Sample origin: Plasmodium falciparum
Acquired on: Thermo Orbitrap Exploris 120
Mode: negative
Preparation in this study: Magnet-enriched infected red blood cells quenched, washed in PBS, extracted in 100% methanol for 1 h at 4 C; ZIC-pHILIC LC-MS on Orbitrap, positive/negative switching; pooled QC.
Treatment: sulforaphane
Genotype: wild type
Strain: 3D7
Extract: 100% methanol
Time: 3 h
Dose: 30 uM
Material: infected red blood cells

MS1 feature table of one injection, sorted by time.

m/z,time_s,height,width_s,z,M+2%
854.206,748,5.9e4,7,-,-
397.363,748,5.8e4,9,-,-
641.776,749,4.9e5,17,1,-
588.794,749,4.5e5,12,1,-
123.902,749,3.6e5,42,-,-
608.790,749,3.4e5,13,-,-
747.740,749,3.3e5,17,-,-
482.829,749,3.0e5,13,-,-
714.754,749,2.9e5,16,-,-
841.374,749,1.2e5,9,-,-
609.012,749,9.7e4,11,-,-
847.362,749,8.6e4,6,-,-
982.659,749,8.2e4,10,-,-
695.260,749,7.1e4,15,2,-
402.995,749,6.7e4,12,-,-
589.295,749,5.9e4,9,2,-
694.758,750,4.6e5,16,1,-
661.772,750,3.5e5,16,1,-
988.648,750,3.4e5,16,-,-
820.717,750,2.2e5,16,-,-
966.666,750,1.6e5,10,-,-
577.803,750,1.4e5,15,-,-
125.900,750,1.3e5,43,-,-
757.400,750,1.2e5,10,-,-
792.721,750,1.1e5,6,-,-
876.695,750,1.0e5,10,-,-
725.758,750,9.5e4,13,-,-
735.409,750,8.3e4,9,-,-
947.339,750,6.9e4,7,-,-
884.705,750,6.5e4,8,-,-
800.722,751,3.2e5,15,-,-
767.735,751,2.4e5,15,-,-
853.705,751,2.3e5,19,-,-
857.376,751,1.6e5,17,-,-
844.045,751,1.6e5,22,-,-
751.411,751,1.5e5,22,-,-
873.702,751,1.4e5,12,-,-
115.003,751,1.4e5,10,-,-
736.749,751,1.1e5,15,-,-
773.736,751,9.0e4,15,-,-
842.713,751,7.7e4,12,-,-
1032.647,751,7.1e4,16,-,-
857.711,751,6.2e4,14,-,-
680.768,752,1.6e5,13,-,-
926.682,752,1.4e5,13,-,-
828.043,752,1.3e5,11,-,-
809.058,752,9.4e4,6,-,-
575.804,752,8.3e4,12,-,-
934.007,752,7.1e4,12,-,-
662.274,752,6.2e4,8,-,-
1012.651,753,1.2e5,13,-,-
770.731,753,8.4e4,12,-,-
723.426,753,7.2e4,15,-,-
748.242,753,6.5e4,14,-,-
115.004,754,2.8e5,10,-,-
738.081,754,2.4e5,14,-,-
702.759,754,2.1e5,16,-,-
959.669,754,1.9e5,15,-,-
879.366,754,1.9e5,11,-,-
822.054,754,1.6e5,13,-,-
969.329,754,6.7e4,11,-,-
116.928,755,3.4e5,5,-,-
362.051,755,2.4e5,14,-,-
906.686,755,2.2e5,16,-,-
892.697,755,1.8e5,15,-,-
998.661,755,1.6e5,6,-,-
950.009,755,1.6e5,15,-,-
716.089,755,1.2e5,19,-,-
384.032,755,8.4e4,11,-,-
955.179,755,8.4e4,6,-,-
822.722,755,8.4e4,5,-,-
836.718,755,6.5e4,12,-,-
801.726,755,6.1e4,11,-,-
787.068,755,6.0e4,10,3,-
773.402,756,2.6e5,16,-,-
808.723,756,1.8e5,17,-,-
1033.983,756,1.4e5,9,-,-
928.019,756,1.2e5,12,-,-
985.330,756,1.2e5,15,-,-
963.341,756,1.1e5,19,-,-
858.044,756,7.1e4,7,-,-
751.745,756,6.0e4,9,-,-
786.732,757,1.9e5,19,-,-
667.438,757,1.5e5,19,-,-
642.277,757,1.0e5,16,-,-
228.923,757,9.3e4,29,-,-
93.020,757,8.3e4,14,-,-
981.671,757,6.4e4,8,-,-
914.687,758,1.9e5,17,-,-
928.687,758,1.1e5,11,-,-
1020.653,758,9.9e4,14,-,-
831.722,758,7.7e4,14,-,-
372.141,759,1.8e5,9,-,-
71.014,759,9.4e4,9,-,-
96.977,759,6.4e4,39,-,-
91.030,759,7.6e4,54,-,-
275.089,759,6.4e4,8,-,-
259.022,760,3.2e5,13,-,-
100.988,760,7.3e4,10,-,-
752.768,761,1.2e5,17,-,-
929.373,761,7.0e4,8,-,-
93.020,762,8.7e4,12,-,-
858.732,762,7.8e4,8,-,-
71.013,762,7.7e4,13,-,-
814.735,762,6.2e4,6,-,-
666.781,763,1.9e5,61,-,-
830.737,763,1.3e5,36,-,-
641.091,763,9.3e4,142,-,-
692.782,763,7.3e4,31,-,-
706.780,763,6.3e4,23,-,-
453.850,764,3.9e5,53,-,-
936.701,764,9.6e4,12,-,-
1014.998,764,9.6e4,8,-,-
633.127,764,8.0e4,7,-,-
950.040,764,7.4e4,23,-,-
246.898,764,7.2e4,22,-,-
105.936,765,2.0e5,90,-,-
931.359,765,1.3e5,27,-,-
803.404,765,1.3e5,8,-,-
101.989,765,9.5e4,51,-,-
958.683,765,8.1e4,23,-,-
909.710,765,8.0e4,9,-,-
823.744,765,6.5e4,5,-,-
944.689,766,1.4e5,22,-,-
727.779,766,8.2e4,11,-,-
879.397,766,8.0e4,10,-,-
84.991,766,5.9e4,52,-,-
194.906,767,3.7e5,8,-,-
611.145,767,1.7e5,14,-,-
957.180,767,1.7e5,5,-,-
228.939,767,1.6e5,35,-,-
983.923,767,1.1e5,15,-,-
388.887,767,8.2e4,18,-,-
316.060,767,7.3e4,12,-,-
100.988,767,7.0e4,10,-,-
327.051,767,6.2e4,6,-,-
761.254,767,6.0e4,5,-,-
686.276,768,3.1e5,46,-,-
845.222,768,2.0e5,30,-,-
313.918,768,1.7e5,30,-,-
207.953,768,1.1e5,34,-,-
957.431,768,7.4e4,13,-,-
163.963,768,7.2e4,35,-,-
440.886,768,7.2e4,12,-,-
236.105,768,6.7e4,10,-,-
867.218,768,5.8e4,23,-,-
825.728,769,3.4e5,55,-,-
760.752,769,2.5e5,52,-,-
295.907,769,2.4e5,36,-,-
864.718,769,1.9e5,55,-,-
560.817,769,1.6e5,47,-,-
951.356,769,9.9e4,19,-,-
356.904,769,9.4e4,24,-,-
674.797,769,9.4e4,15,-,-
186.972,769,9.0e4,25,-,-
103.411,769,7.5e4,52,-,-
928.717,769,6.5e4,10,-,-
621.815,769,6.1e4,16,-,-
802.737,769,5.9e5,51,-,-
1014.669,769,5.4e5,55,-,-
966.011,769,4.1e5,47,-,-
1001.666,769,1.5e5,18,-,-
614.801,769,1.4e5,31,-,-
984.674,769,1.4e5,27,-,-
378.886,769,1.3e5,21,-,-
874.046,769,1.2e5,20,-,-
661.449,769,1.0e5,14,-,-
917.700,769,9.4e4,14,-,-
400.885,769,8.6e4,17,-,-
769.771,769,8.0e4,28,-,-
967.431,769,7.5e4,13,-,-
978.177,769,7.5e4,12,-,-
745.430,769,6.6e4,8,-,-
129.092,769,5.9e4,7,-,-
856.227,769,5.7e4,6,-,-
897.703,770,6.5e5,54,-,-
401.369,770,4.9e5,42,-,-
895.368,770,4.7e5,41,-,-
696.773,770,2.8e5,20,-,-
305.069,770,2.3e5,14,-,-
970.681,770,2.0e5,46,1,-
855.726,770,1.8e5,45,-,-
633.795,770,1.6e5,18,-,-
508.837,770,1.4e5,29,-,-
362.891,770,1.3e5,19,-,-
79.863,770,1.1e5,56,-,-
514.334,770,1.1e5,49,-,-
980.010,770,1.1e5,32,-,-
181.009,770,9.9e4,36,-,-
922.047,770,8.7e4,15,-,-
242.947,770,8.1e4,22,-,-
928.059,770,8.1e4,52,-,-
811.736,770,7.2e4,9,-,-
666.280,771,3.4e5,59,-,-
1001.332,771,3.0e5,48,-,-
825.060,771,2.6e5,25,-,-
739.258,771,2.4e5,53,2,-
246.942,771,2.3e5,35,-,-
754.417,771,1.8e5,41,3,-
825.394,771,1.8e5,7,-,-
